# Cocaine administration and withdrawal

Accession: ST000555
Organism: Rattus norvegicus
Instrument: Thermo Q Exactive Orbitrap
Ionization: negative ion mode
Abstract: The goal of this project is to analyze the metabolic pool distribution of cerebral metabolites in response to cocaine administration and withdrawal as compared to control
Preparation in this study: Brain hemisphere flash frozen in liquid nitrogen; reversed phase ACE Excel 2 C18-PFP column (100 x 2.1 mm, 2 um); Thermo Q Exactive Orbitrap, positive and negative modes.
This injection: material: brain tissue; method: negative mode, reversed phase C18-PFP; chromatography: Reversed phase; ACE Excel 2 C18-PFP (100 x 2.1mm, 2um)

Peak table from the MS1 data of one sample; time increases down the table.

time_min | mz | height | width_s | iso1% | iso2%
0.62 | 281.1 | 1.2e5 | 2 | 23 | -
0.62 | 604.7 | 9.3e4 | 2 | - | -
0.62 | 102.0 | 8.2e4 | 2 | - | -
0.62 | 157.0 | 7.6e4 | 2 | - | -
0.62 | 287.1 | 6.7e4 | 2 | - | -
0.62 | 132.0 | 6.2e4 | 2 | - | -
0.62 | 656.7 | 5.6e4 | 2 | - | -
0.62 | 244.0 | 6.8e5 | 2 | - | -
0.62 | 323.1 | 1.3e5 | 2 | - | -
0.62 | 329.0 | 1.2e5 | 2 | - | -
0.62 | 358.9 | 7.8e4 | 2 | - | -
0.62 | 652.9 | 7.1e4 | 2 | - | -
0.62 | 426.9 | 6.8e4 | 3 | 16 | -
0.62 | 547.9 | 6.2e4 | 2 | - | -
0.62 | 364.9 | 5.9e4 | 2 | - | -
0.62 | 787.9 | 5.9e4 | 2 | - | -
0.62 | 835.9 | 5.3e4 | 1 | - | -
0.63 | 195.1 | 1.0e6 | 2 | 9 | 2
0.63 | 218.1 | 2.9e5 | 2 | 8 | 28
0.63 | 165.1 | 2.7e5 | 2 | - | -
0.63 | 565.1 | 1.1e5 | 2 | 25 | -
0.64 | 135.0 | 2.1e5 | 2 | - | -
0.65 | 124.0 | 5.3e5 | 4 | 6 | 5
0.65 | 245.0 | 1.7e5 | 3 | 14 | 12
0.65 | 606.1 | 1.5e5 | 2 | 24 | -
0.65 | 104.0 | 9.0e4 | 2 | - | -
0.65 | 236.1 | 8.7e4 | 2 | - | -
0.65 | 131.1 | 7.6e4 | 2 | - | -
0.65 | 643.9 | 6.9e4 | 2 | 47 | -
0.65 | 307.9 | 6.7e4 | 2 | - | -
0.65 | 361.0 | 6.0e4 | 4 | - | -
0.65 | 628.2 | 5.4e4 | 3 | - | -
0.66 | 214.0 | 8.2e5 | 2 | 9 | 4
0.66 | 266.9 | 8.4e4 | 2 | - | -
0.66 | 88.0 | 7.9e4 | 3 | - | -
0.66 | 229.0 | 6.6e4 | 2 | - | -
0.66 | 335.9 | 5.7e4 | 2 | - | -
0.66 | 183.0 | 5.4e4 | 4 | - | -
0.66 | 145.0 | 6.7e5 | 2 | - | -
0.66 | 118.0 | 2.6e5 | 2 | - | -
0.66 | 382.1 | 5.4e4 | 4 | - | -
0.67 | 332.1 | 2.1e5 | 3 | - | -
0.67 | 298.0 | 1.2e5 | 2 | - | -
0.67 | 318.1 | 1.1e5 | 3 | 19 | -
0.67 | 305.1 | 1.1e5 | 2 | 20 | -
0.67 | 393.9 | 1.0e5 | 2 | 35 | 13
0.67 | 400.9 | 9.0e4 | 2 | - | -
0.67 | 260.9 | 7.4e4 | 3 | - | -
0.68 | 185.1 | 3.4e5 | 2 | - | -
0.68 | 325.0 | 2.1e5 | 3 | 21 | 9
0.68 | 373.0 | 1.9e5 | 3 | 30 | -
0.68 | 404.1 | 9.7e4 | 2 | 37 | 21
0.68 | 286.0 | 9.3e4 | 2 | - | -
0.68 | 232.1 | 6.7e4 | 2 | 17 | -
0.68 | 278.9 | 6.5e4 | 3 | - | -
0.68 | 262.9 | 6.0e4 | 3 | - | -
0.68 | 179.0 | 2.0e6 | 2 | 7 | 2
0.68 | 186.1 | 8.0e5 | 2 | 10 | 4
0.68 | 366.1 | 4.2e5 | 2 | 17 | 9
0.68 | 358.9 | 3.6e5 | 2 | 16 | -
0.68 | 89.0 | 3.4e5 | 2 | - | -
0.68 | 119.1 | 2.0e5 | 2 | - | -
0.68 | 161.0 | 1.7e5 | 3 | - | -
0.68 | 365.3 | 1.7e5 | 2 | - | -
0.68 | 101.0 | 1.5e5 | 3 | - | -
0.68 | 113.0 | 1.1e5 | 2 | - | -
0.68 | 344.1 | 1.0e5 | 3 | - | -
0.68 | 143.0 | 9.4e4 | 2 | - | -
0.68 | 184.1 | 8.9e4 | 2 | - | -
0.68 | 397.0 | 8.1e4 | 2 | - | -
0.68 | 117.0 | 7.4e4 | 4 | - | -
0.68 | 105.0 | 6.3e4 | 2 | - | -
0.68 | 388.1 | 6.0e4 | 2 | - | -
0.68 | 381.0 | 5.7e4 | 2 | - | -
0.68 | 225.1 | 5.5e4 | 2 | - | -
0.68 | 372.0 | 5.3e4 | 3 | - | -
0.68 | 435.9 | 5.3e4 | 4 | 45 | -
0.69 | 351.1 | 1.6e5 | 2 | - | -
0.69 | 93.1 | 5.6e4 | 2 | - | -
0.70 | 344.0 | 3.2e5 | 2 | 18 | 11
0.70 | 164.0 | 3.0e5 | 2 | - | -
0.70 | 308.0 | 2.4e5 | 1 | 13 | 10
0.70 | 315.2 | 1.4e5 | 1 | 20 | -
0.70 | 87.0 | 1.3e5 | 2 | - | -
0.70 | 347.0 | 6.5e4 | 2 | 30 | -
0.70 | 353.0 | 5.8e4 | 2 | - | -
0.71 | 128.0 | 4.8e5 | 2 | 8 | -
0.71 | 376.1 | 1.6e5 | 2 | - | -
0.71 | 173.1 | 2.4e5 | 3 | 9 | -
0.71 | 670.6 | 1.4e5 | 2 | - | -
0.71 | 357.0 | 1.1e5 | 2 | - | -
0.71 | 540.7 | 7.2e4 | 2 | - | -
0.71 | 708.4 | 5.3e4 | 2 | - | -
0.72 | 167.0 | 5.4e6 | 2 | 7 | 1
0.72 | 335.0 | 1.8e6 | 2 | 15 | 2
0.72 | 502.8 | 6.2e4 | 2 | - | -
0.73 | 91.0 | 2.2e6 | 2 | 3 | -
0.73 | 154.0 | 5.3e5 | 2 | 9 | 1
0.73 | 135.0 | 3.1e5 | 2 | 6 | 6
0.74 | 509.0 | 4.5e5 | 3 | 22 | 4
0.74 | 496.1 | 2.3e5 | 2 | 23 | 8
0.75 | 341.0 | 5.5e5 | 3 | 16 | 3
0.75 | 683.0 | 3.5e5 | 2 | 26 | 11
0.75 | 161.0 | 1.5e5 | 3 | - | -
0.75 | 515.1 | 1.2e5 | 3 | 17 | 10
0.75 | 221.1 | 5.5e4 | 3 | - | -
0.75 | 114.0 | 5.1e5 | 2 | 6 | -
0.75 | 386.9 | 6.6e4 | 3 | - | -
0.77 | 166.0 | 1.4e5 | 2 | - | -
0.78 | 225.1 | 8.2e4 | 3 | 11 | 5
0.81 | 253.1 | 1.7e6 | 2 | 10 | 3
0.81 | 507.0 | 2.0e5 | 2 | 22 | 9
0.81 | 408.0 | 6.4e4 | 2 | 15 | 4
0.81 | 427.0 | 1.3e5 | 2 | 17 | 4
0.81 | 299.1 | 5.4e4 | 2 | 18 | 5
0.82 | 173.1 | 1.4e5 | 3 | - | -
0.83 | 677.1 | 1.1e5 | 2 | 26 | 9
0.84 | 503.0 | 1.0e6 | 4 | 20 | 5
0.86 | 389.2 | 1.8e5 | 2 | 16 | 3
0.87 | 116.0 | 3.9e5 | 2 | 7 | 1
0.88 | 266.0 | 5.6e4 | 2 | 20 | 4
0.90 | 179.0 | 1.7e5 | 2 | 8 | -
0.91 | 151.0 | 2.0e5 | 2 | 9 | -
0.91 | 304.0 | 1.2e5 | 2 | 13 | 8
0.92 | 235.0 | 6.6e4 | 2 | - | -
0.94 | 665.0 | 6.6e5 | 3 | 25 | 8
0.97 | 862.1 | 1.0e5 | 3 | 33 | 11
0.97 | 196.0 | 6.9e5 | 2 | 10 | 1
0.97 | 393.1 | 1.4e5 | 2 | 21 | 4
0.97 | 612.2 | 7.3e4 | 2 | 30 | 12
0.99 | 415.2 | 1.4e5 | 4 | 18 | 5
1.01 | 665.1 | 5.4e5 | 2 | 25 | 8
1.01 | 283.1 | 7.1e4 | 2 | 12 | 3
1.04 | 181.0 | 1.8e5 | 2 | 8 | -
1.04 | 363.0 | 5.4e4 | 2 | 14 | 4
1.07 | 192.0 | 4.3e5 | 2 | 11 | 3
1.07 | 147.1 | 6.4e4 | 3 | - | -
1.07 | 148.0 | 2.6e5 | 3 | 10 | -
1.08 | 151.0 | 5.1e5 | 2 | 9 | 5
1.09 | 979.1 | 1.4e5 | 2 | 35 | 14
1.11 | 357.1 | 5.9e4 | 2 | 15 | 10
1.13 | 122.0 | 5.6e4 | 2 | 8 | -
1.15 | 183.0 | 5.4e4 | 3 | - | -
1.15 | 827.1 | 1.1e6 | 3 | 32 | 11
1.25 | 168.0 | 8.5e4 | 2 | 10 | 2
1.26 | 135.0 | 8.1e4 | 3 | 11 | -
1.26 | 180.0 | 3.0e5 | 3 | 10 | 1
1.26 | 360.9 | 5.7e4 | 2 | 19 | 4
1.30 | 989.1 | 1.2e6 | 4 | 37 | 15
1.31 | 223.0 | 5.8e5 | 3 | 11 | 2
1.31 | 446.9 | 7.3e4 | 2 | 17 | 4
1.31 | 206.0 | 7.2e4 | 3 | 17 | -
1.32 | 242.1 | 9.0e4 | 2 | - | -
1.38 | 737.4 | 1.1e5 | 2 | 24 | 4
1.38 | 236.1 | 6.9e4 | 2 | 12 | -
1.38 | 385.2 | 5.3e4 | 2 | 18 | -
1.39 | 818.4 | 4.0e5 | 2 | 23 | -
1.39 | 899.4 | 3.8e5 | 2 | 26 | 5
1.39 | 130.1 | 2.8e5 | 2 | 7 | -
1.40 | 980.5 | 3.0e5 | 2 | 30 | 9
1.41 | 278.1 | 2.9e5 | 2 | 15 | 4
1.41 | 557.0 | 1.7e5 | 2 | 25 | 8
1.41 | 318.0 | 1.4e5 | 1 | 11 | 8
1.43 | 521.9 | 1.9e5 | 2 | 29 | 4
1.43 | 438.0 | 6.2e4 | 3 | - | -
1.43 | 243.0 | 1.2e6 | 2 | 12 | 2
1.43 | 486.9 | 5.8e5 | 2 | 21 | 5
1.43 | 111.0 | 4.6e5 | 2 | - | -
1.43 | 393.1 | 9.2e4 | 2 | 21 | 11
1.44 | 133.1 | 8.3e5 | 2 | 8 | -
1.44 | 220.0 | 9.7e4 | 2 | 15 | 3
1.44 | 377.0 | 7.5e4 | 2 | 16 | 6
1.45 | 130.1 | 4.2e5 | 2 | 7 | -
1.45 | 462.0 | 9.7e4 | 2 | 28 | -
1.47 | 218.1 | 1.4e6 | 2 | 10 | -
1.47 | 437.0 | 3.7e5 | 2 | 20 | 4
1.50 | 247.1 | 1.3e5 | 2 | 12 | 6
1.51 | 443.2 | 2.4e5 | 2 | 28 | 6
1.53 | 314.1 | 6.2e4 | 2 | 17 | -
1.55 | 405.1 | 2.4e5 | 2 | 20 | 5
1.56 | 673.1 | 1.7e5 | 1 | 27 | 6
1.57 | 267.1 | 3.7e6 | 2 | 12 | 2
1.57 | 535.0 | 6.4e5 | 2 | 26 | 5
1.57 | 802.8 | 3.7e5 | 2 | - | -
1.57 | 275.1 | 2.1e5 | 2 | 16 | 3
1.58 | 208.1 | 1.4e5 | 2 | 10 | 3
1.59 | 429.2 | 1.5e5 | 2 | 19 | 5
1.60 | 283.1 | 1.4e5 | 3 | 24 | 4
1.60 | 380.2 | 1.7e5 | 2 | 18 | 5
1.62 | 282.1 | 9.9e5 | 2 | - | -
1.62 | 565.0 | 1.0e5 | 2 | 26 | -
1.62 | 848.0 | 8.5e4 | 1 | 30 | 10
1.62 | 412.1 | 7.2e4 | 2 | 29 | 10
1.62 | 203.0 | 7.8e4 | 2 | 11 | -
1.65 | 251.1 | 5.3e4 | 2 | - | -
1.69 | 933.4 | 1.3e5 | 2 | 37 | 16
1.72 | 369.1 | 1.3e5 | 2 | 20 | 5
1.73 | 238.0 | 1.8e5 | 2 | 15 | -
1.76 | 362.2 | 5.3e4 | 2 | 20 | -
1.77 | 416.2 | 8.8e4 | 2 | 21 | 10
1.77 | 279.1 | 6.2e4 | 2 | 22 | -
1.78 | 267.1 | 1.8e5 | 2 | 13 | 7
1.80 | 369.2 | 2.0e5 | 2 | 21 | 4
1.81 | 585.0 | 5.9e5 | 2 | 21 | 5
1.81 | 292.1 | 5.0e5 | 2 | 14 | 2
1.82 | 207.1 | 1.4e5 | 2 | 12 | 1
1.83 | 395.1 | 6.5e4 | 2 | 15 | 10
1.84 | 233.0 | 6.8e5 | 2 | 10 | 6
1.86 | 296.1 | 8.1e4 | 2 | 15 | -
1.87 | 352.1 | 5.4e4 | 2 | 16 | -
1.89 | 411.2 | 5.4e4 | 2 | 19 | -
1.90 | 499.2 | 3.3e5 | 2 | 24 | 10
1.90 | 453.2 | 7.0e4 | 3 | 28 | 8
1.94 | 172.1 | 1.1e6 | 2 | 10 | 1
1.94 | 171.3 | 9.6e4 | 2 | - | -
1.94 | 245.1 | 5.3e4 | 2 | 13 | 8
1.96 | 274.0 | 9.4e5 | 2 | 12 | 7
1.96 | 164.0 | 4.7e5 | 2 | 10 | 1
1.97 | 217.0 | 1.8e5 | 2 | - | -
1.99 | 222.0 | 4.4e5 | 2 | 11 | 1
1.99 | 178.1 | 9.2e4 | 2 | 13 | 3
1.99 | 445.0 | 8.0e4 | 2 | 23 | -
1.99 | 489.1 | 5.5e4 | 2 | 25 | -
2.03 | 345.1 | 1.3e5 | 2 | 16 | -
2.05 | 313.1 | 1.0e5 | 2 | 20 | -
2.06 | 175.1 | 6.7e4 | 2 | - | -
2.06 | 174.1 | 5.3e4 | 2 | - | -
2.06 | 173.0 | 1.7e5 | 2 | - | -
2.07 | 518.2 | 3.7e5 | 2 | 24 | 6
2.07 | 258.0 | 2.6e5 | 2 | 14 | 6
2.07 | 235.1 | 1.3e5 | 2 | 13 | 3
2.07 | 777.0 | 7.7e4 | 2 | 38 | 17
2.07 | 754.1 | 7.2e4 | 2 | 34 | 17
2.12 | 363.2 | 8.2e4 | 2 | 15 | 8
2.12 | 188.0 | 4.2e5 | 2 | 11 | 1
2.12 | 326.1 | 1.4e5 | 3 | 15 | -
2.12 | 515.0 | 6.9e4 | 2 | 29 | 4
2.12 | 144.0 | 5.6e4 | 2 | 13 | -
2.15 | 518.2 | 1.0e5 | 2 | 25 | 7
2.15 | 682.9 | 6.5e4 | 2 | 30 | 9
2.15 | 712.3 | 1.0e5 | 3 | - | -
2.15 | 874.9 | 8.8e4 | 2 | 46 | -
2.16 | 356.2 | 2.3e6 | 2 | 16 | 4
2.16 | 712.9 | 1.5e6 | 2 | 31 | 9
2.17 | 564.8 | 6.7e5 | 2 | 30 | 7
2.17 | 722.0 | 2.1e5 | 2 | 32 | 10
2.17 | 564.1 | 1.2e5 | 2 | - | -
2.18 | 208.1 | 3.1e6 | 2 | 12 | 2
2.18 | 417.1 | 8.6e5 | 2 | 26 | 6
2.18 | 365.1 | 3.9e5 | 2 | 17 | 7
2.18 | 416.2 | 2.4e5 | 2 | - | -
2.18 | 573.9 | 1.8e5 | 2 | 34 | -
2.18 | 648.4 | 7.7e4 | 2 | 43 | 28
2.19 | 412.1 | 3.2e5 | 2 | 32 | 7
2.19 | 272.1 | 1.4e5 | 2 | 17 | 6
2.19 | 549.1 | 1.1e5 | 2 | 37 | 23
2.19 | 411.2 | 7.9e4 | 2 | - | -
2.19 | 500.4 | 6.7e4 | 2 | 26 | -
2.19 | 568.9 | 5.5e4 | 2 | 39 | 11
2.19 | 544.1 | 2.6e5 | 2 | 32 | 8
2.20 | 203.0 | 2.3e6 | 2 | 12 | 1
2.20 | 407.0 | 6.6e5 | 2 | 26 | 4
2.20 | 427.2 | 1.1e5 | 2 | 30 | -
2.20 | 633.2 | 1.1e5 | 2 | 50 | 23
2.20 | 429.2 | 8.5e4 | 2 | 24 | 7
2.20 | 518.2 | 5.7e4 | 2 | - | -
2.21 | 222.1 | 7.1e4 | 2 | 13 | -
2.22 | 258.0 | 5.6e4 | 2 | 13 | -
2.25 | 356.2 | 3.8e5 | 2 | 19 | -
2.25 | 712.9 | 1.1e5 | 2 | 17 | 13
2.29 | 249.1 | 2.6e5 | 2 | 12 | 2
2.29 | 499.0 | 6.4e4 | 2 | 29 | -
2.30 | 176.0 | 2.9e5 | 3 | 9 | -
2.32 | 194.1 | 7.1e5 | 2 | 13 | 1
2.32 | 388.9 | 6.6e4 | 2 | 25 | -
2.39 | 389.2 | 1.1e5 | 2 | 15 | 7
2.41 | 354.2 | 1.4e5 | 2 | 19 | 4
2.46 | 231.1 | 1.1e5 | 2 | 15 | -
2.51 | 380.1 | 2.7e5 | 2 | 16 | 3
2.58 | 309.1 | 8.3e4 | 2 | 14 | 7
2.64 | 194.1 | 5.3e4 | 2 | 11 | -
2.64 | 389.2 | 6.3e5 | 2 | 19 | 8
2.68 | 225.2 | 6.0e4 | 22 | 18 | -
2.68 | 414.1 | 5.4e4 | 2 | 25 | -
2.72 | 446.1 | 1.8e5 | 2 | 22 | 7
2.72 | 424.1 | 8.3e4 | 7 | 25 | 10
2.73 | 422.1 | 8.7e4 | 7 | 26 | -
2.74 | 414.1 | 1.1e6 | 2 | 23 | 4
2.74 | 828.9 | 2.1e5 | 3 | 45 | 17
2.75 | 187.0 | 1.2e5 | 2 | 9 | 7
2.77 | 378.1 | 5.7e4 | 3 | 27 | -
2.78 | 400.1 | 1.3e5 | 2 | 22 | 10
2.78 | 380.2 | 5.8e4 | 3 | 28 | -
2.90 | 319.1 | 1.1e5 | 2 | 19 | 6
2.91 | 471.2 | 3.2e5 | 2 | 23 | 9
2.91 | 419.2 | 9.5e4 | 2 | 19 | -
2.91 | 818.9 | 7.3e4 | 2 | 35 | -
2.91 | 517.7 | 6.9e4 | 2 | 34 | -
2.91 | 198.0 | 4.8e6 | 2 | 10 | -
2.91 | 200.0 | 1.6e6 | 2 | 9 | -
2.91 | 396.9 | 8.5e5 | 2 | 34 | -
2.91 | 398.9 | 4.9e5 | 2 | 26 | 22
2.91 | 821.0 | 8.6e4 | 2 | 49 | -
2.91 | 620.2 | 8.1e4 | 2 | 35 | -
2.91 | 618.1 | 6.0e4 | 2 | 46 | -
2.93 | 736.0 | 1.9e5 | 2 | - | -
2.93 | 443.9 | 7.8e4 | 2 | 22 | -
2.93 | 738.1 | 7.4e4 | 2 | 44 | 20
2.93 | 360.1 | 7.1e5 | 3 | 18 | -
2.93 | 362.1 | 2.5e5 | 3 | 17 | 5
2.93 | 783.4 | 9.6e4 | 2 | 53 | -
2.93 | 898.0 | 8.5e4 | 2 | 46 | -
2.93 | 537.1 | 8.4e4 | 2 | 29 | 18
2.94 | 245.1 | 3.2e5 | 2 | 14 | 2
2.94 | 605.9 | 1.6e5 | 2 | 41 | -
2.94 | 607.9 | 7.6e4 | 1 | - | -
2.94 | 491.0 | 5.3e4 | 2 | 27 | -
2.95 | 720.9 | 3.3e5 | 3 | 45 | -
2.95 | 723.0 | 2.0e5 | 3 | 39 | 25
2.99 | 705.0 | 9.6e4 | 3 | - | -
3.00 | 705.4 | 7.1e4 | 3 | - | -
3.00 | 735.9 | 6.8e4 | 2 | 34 | -
3.01 | 255.1 | 6.6e5 | 2 | 16 | 2
3.01 | 750.9 | 2.3e5 | 3 | 38 | 18
3.02 | 528.2 | 8.4e4 | 3 | 31 | 9
3.02 | 350.1 | 1.1e5 | 2 | 21 | 8
3.02 | 726.1 | 7.9e4 | 2 | 39 | 11
3.09 | 265.1 | 1.2e6 | 2 | 14 | 6
3.09 | 530.9 | 3.2e5 | 2 | 25 | 13
3.10 | 293.1 | 1.1e5 | 2 | 16 | 7
3.13 | 226.1 | 1.2e5 | 2 | 24 | -
3.14 | 242.0 | 9.7e5 | 2 | 16 | -
3.14 | 244.0 | 8.8e5 | 2 | 11 | 1
3.14 | 486.8 | 2.8e5 | 2 | 35 | -
3.14 | 484.8 | 1.6e5 | 2 | 46 | -
3.14 | 488.8 | 1.4e5 | 2 | 22 | 7
3.14 | 509.0 | 7.8e4 | 2 | 20 | -
3.15 | 528.2 | 2.7e5 | 2 | 29 | 8
3.28 | 337.1 | 1.5e5 | 2 | 21 | 4
3.41 | 935.2 | 1.4e5 | 3 | 37 | -
3.46 | 596.6 | 6.9e4 | 3 | - | -
3.47 | 895.2 | 3.9e5 | 3 | 28 | 4
3.47 | 850.7 | 8.3e4 | 2 | 39 | 4
3.48 | 894.2 | 7.1e4 | 2 | - | -
3.49 | 329.2 | 6.1e4 | 2 | 14 | 7
3.53 | 723.3 | 2.8e5 | 2 | - | -
3.53 | 964.6 | 1.0e5 | 3 | - | -
3.53 | 578.5 | 6.6e4 | 2 | 10 | -
3.54 | 774.1 | 1.2e5 | 2 | 6 | -
3.58 | 748.1 | 6.3e4 | 2 | - | -
3.62 | 451.4 | 1.3e5 | 2 | 28 | 5
3.62 | 513.2 | 8.5e4 | 2 | 40 | 10
3.72 | 726.8 | 6.0e4 | 3 | - | -
3.81 | 614.9 | 1.3e5 | 3 | 8 | -
3.82 | 615.0 | 1.2e5 | 4 | 8 | -
3.82 | 869.5 | 7.7e4 | 3 | 49 | 20
3.83 | 457.2 | 1.0e5 | 2 | 23 | 13
3.86 | 988.3 | 6.0e4 | 3 | 19 | -
3.91 | 597.0 | 2.9e5 | 2 | - | -
3.92 | 796.1 | 1.4e5 | 2 | 12 | -
3.96 | 680.3 | 6.1e4 | 2 | - | -
3.96 | 980.9 | 6.5e4 | 4 | 47 | 9
4.08 | 158.2 | 2.6e6 | 2 | 9 | 1
4.08 | 157.3 | 4.2e5 | 2 | - | -
4.08 | 355.1 | 5.4e4 | 2 | 21 | 6
4.08 | 156.4 | 7.8e4 | 2 | - | -
4.11 | 487.3 | 9.8e5 | 2 | 25 | 4
4.11 | 243.2 | 2.5e5 | 2 | - | -
4.11 | 509.3 | 1.2e5 | 2 | 29 | 9
4.11 | 975.4 | 9.4e4 | 1 | 53 | 16
4.11 | 997.5 | 7.1e4 | 2 | 44 | 18
4.13 | 283.2 | 2.0e5 | 2 | 17 | 3
4.17 | 444.2 | 1.2e5 | 2 | 26 | -
4.18 | 393.2 | 6.8e4 | 2 | 23 | 12
4.40 | 285.2 | 4.0e5 | 2 | 17 | 3
4.46 | 309.3 | 9.8e4 | 2 | 23 | 9
4.46 | 471.3 | 7.3e4 | 2 | 29 | -
4.46 | 444.3 | 6.2e4 | 2 | 33 | -
4.52 | 471.3 | 1.1e5 | 2 | 25 | 5
4.54 | 333.3 | 3.1e5 | 2 | 22 | 4
4.62 | 335.2 | 6.5e4 | 2 | 22 | 18
4.63 | 239.2 | 6.8e4 | 2 | 19 | -
4.65 | 293.1 | 5.2e5 | 2 | 20 | 3
4.67 | 311.3 | 9.4e5 | 2 | 18 | 3
4.67 | 155.2 | 9.3e4 | 2 | - | -
4.67 | 333.2 | 8.7e4 | 2 | 21 | -
4.68 | 243.1 | 1.4e5 | 2 | 16 | 3
4.70 | 305.1 | 5.9e4 | 2 | 22 | -
4.78 | 320.2 | 5.8e4 | 2 | 24 | -
4.81 | 380.0 | 1.1e5 | 2 | 31 | -
4.81 | 382.0 | 6.2e4 | 2 | 23 | 24
4.82 | 422.3 | 8.7e4 | 2 | 27 | 13
4.83 | 406.3 | 1.5e5 | 2 | 22 | 4
4.85 | 999.8 | 5.7e4 | 2 | - | -
4.86 | 313.3 | 3.8e5 | 2 | 21 | 3
4.86 | 541.3 | 8.1e4 | 2 | 28 | 8
4.87 | 277.2 | 6.6e4 | 2 | 19 | -
4.88 | 361.3 | 8.8e4 | 2 | 25 | -
4.89 | 394.2 | 1.8e5 | 2 | 29 | -
4.90 | 190.3 | 6.4e6 | 2 | 10 | 1
